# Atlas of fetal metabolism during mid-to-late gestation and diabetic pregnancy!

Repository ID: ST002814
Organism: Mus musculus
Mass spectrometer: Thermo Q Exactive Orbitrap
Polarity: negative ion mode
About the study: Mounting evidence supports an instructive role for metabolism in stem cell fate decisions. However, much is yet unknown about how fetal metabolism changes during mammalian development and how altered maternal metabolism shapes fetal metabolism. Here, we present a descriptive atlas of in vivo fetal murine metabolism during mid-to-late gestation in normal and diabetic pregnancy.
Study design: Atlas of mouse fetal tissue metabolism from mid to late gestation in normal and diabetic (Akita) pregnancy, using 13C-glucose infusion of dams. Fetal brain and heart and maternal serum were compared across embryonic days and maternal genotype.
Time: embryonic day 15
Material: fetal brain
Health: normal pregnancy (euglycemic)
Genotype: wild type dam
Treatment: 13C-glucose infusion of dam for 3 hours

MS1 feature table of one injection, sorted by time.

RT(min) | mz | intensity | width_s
7.17 | 124.9995 | 3.5e4 | 12
7.17 | 207.0332 | 3.2e4 | 31
7.22 | 279.0762 | 1.5e5 | 18
7.22 | 195.0198 | 1.3e5 | 25
7.22 | 231.0979 | 1.3e5 | 21
7.22 | 294.0281 | 1.2e5 | 21
7.22 | 314.0181 | 1.1e5 | 21
7.22 | 168.0419 | 9.6e4 | 27
7.22 | 321.1049 | 6.3e4 | 27
7.27 | 130.0443 | 1.9e5 | 24
7.27 | 506.1236 | 1.8e5 | 21
7.27 | 88.0421 | 1.6e5 | 12
7.27 | 103.9975 | 1.6e5 | 442
7.27 | 152.0428 | 1.3e5 | 27
7.27 | 130.0785 | 1.2e5 | 27
7.27 | 89.0360 | 1.0e5 | 18
7.27 | 123.8904 | 8.0e4 | 27
7.27 | 392.2002 | 7.3e4 | 15
7.27 | 341.1492 | 7.1e4 | 21
7.27 | 173.0442 | 4.6e4 | 46
7.32 | 88.0475 | 2.3e5 | 18
7.32 | 88.0168 | 2.1e5 | 15
7.32 | 761.1892 | 2.1e5 | 15
7.32 | 277.0586 | 2.1e5 | 43
7.32 | 249.0628 | 2.0e5 | 24
7.32 | 131.0577 | 1.9e5 | 24
7.32 | 248.9162 | 1.8e5 | 12
7.32 | 88.0417 | 1.5e5 | 15
7.32 | 88.0315 | 1.3e5 | 24
7.32 | 886.2035 | 1.2e5 | 21
7.32 | 334.0441 | 1.1e5 | 24
7.32 | 125.9639 | 9.3e4 | 18
7.32 | 88.0503 | 8.5e4 | 18
7.32 | 892.2578 | 7.8e4 | 21
7.32 | 128.0062 | 7.6e4 | 24
7.32 | 207.9888 | 7.3e4 | 31
7.32 | 767.2434 | 7.0e4 | 18
7.32 | 253.0127 | 6.1e4 | 15
7.32 | 88.0285 | 5.9e4 | 21
7.32 | 376.0312 | 4.3e4 | 12
7.32 | 329.1236 | 3.9e4 | 40
7.37 | 335.0943 | 2.3e5 | 33
7.37 | 130.0765 | 2.1e5 | 21
7.37 | 167.9961 | 1.7e5 | 24
7.37 | 749.0791 | 1.6e5 | 27
7.37 | 363.0731 | 1.5e5 | 15
7.37 | 880.1484 | 1.4e5 | 24
7.37 | 278.9979 | 1.3e5 | 33
7.37 | 300.0199 | 1.0e5 | 15
7.37 | 106.9792 | 1.0e5 | 21
7.37 | 319.0775 | 9.6e4 | 18
7.37 | 369.0930 | 9.5e4 | 12
7.37 | 236.0041 | 8.2e4 | 37
7.37 | 81.9514 | 8.1e4 | 18
7.37 | 149.9853 | 7.5e4 | 21
7.37 | 310.1249 | 6.8e4 | 21
7.37 | 93.9711 | 6.3e4 | 18
7.37 | 254.0333 | 6.3e4 | 27
7.37 | 304.0781 | 5.2e4 | 21
7.37 | 197.9744 | 4.7e4 | 30
7.42 | 249.1258 | 2.2e5 | 24
7.42 | 112.9864 | 2.2e5 | 18
7.42 | 124.0280 | 2.2e5 | 24
7.42 | 130.1000 | 2.0e5 | 27
7.42 | 337.0885 | 1.4e5 | 24
7.42 | 88.0177 | 1.1e5 | 21
7.42 | 276.1306 | 8.9e4 | 18
7.42 | 96.9760 | 8.7e4 | 315
7.42 | 292.0580 | 7.1e4 | 22
7.42 | 300.0967 | 6.3e4 | 19
7.42 | 228.0803 | 5.5e4 | 18
7.42 | 278.0333 | 5.5e4 | 42
7.42 | 751.0748 | 5.1e4 | 21
7.42 | 202.0712 | 3.7e4 | 21
7.47 | 299.0313 | 2.3e5 | 19
7.47 | 145.0412 | 2.3e5 | 15
7.47 | 248.9201 | 1.2e5 | 12
7.47 | 596.0839 | 1.1e5 | 18
7.47 | 349.0649 | 1.1e5 | 15
7.47 | 182.9372 | 1.1e5 | 52
7.47 | 912.1287 | 9.3e4 | 15
7.47 | 155.0643 | 8.1e4 | 66
7.47 | 874.0932 | 8.1e4 | 24
7.47 | 556.1220 | 8.1e4 | 15
7.47 | 382.0619 | 7.6e4 | 40
7.47 | 130.0133 | 6.4e4 | 58
7.47 | 549.0598 | 6.2e4 | 19
7.47 | 350.0679 | 6.2e4 | 15
7.47 | 413.1555 | 6.0e4 | 33
7.47 | 125.9649 | 5.9e4 | 19
7.47 | 145.0358 | 5.7e4 | 15
7.47 | 272.0826 | 5.5e4 | 18
7.47 | 184.9556 | 5.5e4 | 18
7.47 | 173.9905 | 5.3e4 | 33
7.47 | 174.0771 | 5.3e4 | 36
7.47 | 87.7643 | 3.6e4 | 15
7.52 | 102.0183 | 2.2e5 | 30
7.52 | 146.0577 | 1.7e5 | 24
7.52 | 425.0529 | 1.6e5 | 22
7.52 | 238.0196 | 1.4e5 | 28
7.52 | 150.0773 | 1.3e5 | 24
7.52 | 766.1065 | 1.3e5 | 15
7.52 | 124.0281 | 1.2e5 | 12
7.52 | 113.0229 | 1.2e5 | 48
7.52 | 793.1700 | 1.2e5 | 21
7.52 | 73.5679 | 9.6e4 | 19
7.52 | 80.9637 | 7.7e4 | 426
7.52 | 351.2323 | 7.0e4 | 22
7.52 | 85.9991 | 5.8e4 | 18
7.52 | 357.0261 | 4.2e4 | 28
7.52 | 272.9993 | 3.6e4 | 40
7.57 | 382.5495 | 2.1e5 | 19
7.57 | 188.1027 | 1.9e5 | 22
7.57 | 174.9935 | 1.9e5 | 27
7.57 | 175.0040 | 1.8e5 | 25
7.57 | 375.0366 | 1.8e5 | 36
7.57 | 522.0869 | 1.4e5 | 19
7.57 | 145.0152 | 1.4e5 | 19
7.57 | 365.1347 | 1.1e5 | 25
7.57 | 253.0014 | 1.0e5 | 36
7.57 | 201.0198 | 9.8e4 | 19
7.57 | 167.0423 | 9.2e4 | 19
7.57 | 83.0124 | 7.6e4 | 65
7.57 | 667.1170 | 7.3e4 | 19
7.57 | 145.0494 | 7.0e4 | 45
7.57 | 254.6969 | 6.9e4 | 15
7.57 | 95.0235 | 4.6e4 | 12
7.57 | 675.0819 | 3.7e4 | 15
7.63 | 87.0073 | 2.1e5 | 30
7.63 | 112.9866 | 2.1e5 | 19
7.63 | 145.0424 | 1.9e5 | 22
7.63 | 175.0085 | 1.7e5 | 22
7.63 | 175.0403 | 1.6e5 | 18
7.63 | 121.0394 | 1.3e5 | 28
7.63 | 182.8981 | 1.1e5 | 95
7.63 | 321.1297 | 7.6e4 | 21
7.63 | 350.8840 | 6.4e4 | 12
7.63 | 341.0504 | 6.3e4 | 18
7.63 | 157.0493 | 4.7e4 | 187
7.63 | 286.9774 | 4.1e4 | 37
7.63 | 194.9773 | 3.5e4 | 21
7.63 | 311.0616 | 3.5e4 | 22
7.68 | 471.1038 | 1.9e5 | 19
7.68 | 221.0760 | 1.4e5 | 24
7.68 | 378.0716 | 1.3e5 | 27
7.68 | 129.0372 | 9.3e4 | 18
7.68 | 219.0692 | 9.1e4 | 21
7.68 | 223.0828 | 4.4e4 | 15
7.68 | 195.0790 | 4.2e4 | 21
7.68 | 278.0014 | 3.6e4 | 15
7.73 | 264.1084 | 1.5e5 | 21
7.73 | 556.1042 | 1.4e5 | 15
7.73 | 444.1710 | 1.3e5 | 21
7.73 | 153.0348 | 1.3e5 | 12
7.73 | 182.9879 | 1.0e5 | 60
7.73 | 220.0727 | 9.7e4 | 21
7.73 | 437.0191 | 4.5e4 | 12
7.73 | 222.0798 | 4.5e4 | 12
7.73 | 321.0455 | 4.0e4 | 19
7.73 | 190.9891 | 2.9e4 | 15
7.78 | 306.0175 | 1.6e5 | 24
7.78 | 481.0995 | 1.6e5 | 12
7.78 | 306.2198 | 1.4e5 | 20
7.78 | 393.0476 | 9.9e4 | 21
7.78 | 339.0626 | 9.4e4 | 18
7.78 | 353.0719 | 8.1e4 | 18
7.78 | 305.9381 | 7.9e4 | 27
7.78 | 453.0724 | 6.5e4 | 12
7.78 | 130.9996 | 5.6e4 | 12
7.83 | 613.1591 | 2.2e5 | 15
7.83 | 339.0839 | 1.6e5 | 18
7.83 | 614.1570 | 1.5e5 | 15
7.83 | 272.0883 | 1.4e5 | 20
7.83 | 263.0087 | 1.3e5 | 18
7.83 | 401.0561 | 1.3e5 | 39
7.83 | 288.0661 | 1.3e5 | 27
7.83 | 328.0577 | 1.2e5 | 20
7.83 | 325.0874 | 8.6e4 | 12
7.83 | 328.1276 | 8.1e4 | 12
7.83 | 129.5394 | 7.0e4 | 18
7.83 | 153.5314 | 6.5e4 | 21
7.83 | 76.5191 | 6.4e4 | 24
7.83 | 380.0827 | 6.1e4 | 12
7.83 | 355.0784 | 6.1e4 | 12
7.83 | 341.0904 | 5.5e4 | 12
7.83 | 271.0600 | 5.4e4 | 17
7.83 | 358.0899 | 5.1e4 | 12
7.83 | 384.0492 | 4.1e4 | 15
7.83 | 143.0448 | 3.9e4 | 20
7.83 | 367.0972 | 3.7e4 | 15
7.83 | 191.0474 | 3.2e4 | 15
7.88 | 307.1140 | 2.2e5 | 20
7.88 | 175.0828 | 2.1e5 | 23
7.88 | 324.0839 | 2.1e5 | 15
7.88 | 323.0804 | 1.8e5 | 15
7.88 | 287.0631 | 1.7e5 | 23
7.88 | 191.0656 | 1.4e5 | 15
7.88 | 147.0416 | 1.3e5 | 12
7.88 | 192.0690 | 9.8e4 | 18
7.88 | 281.0447 | 8.0e4 | 15
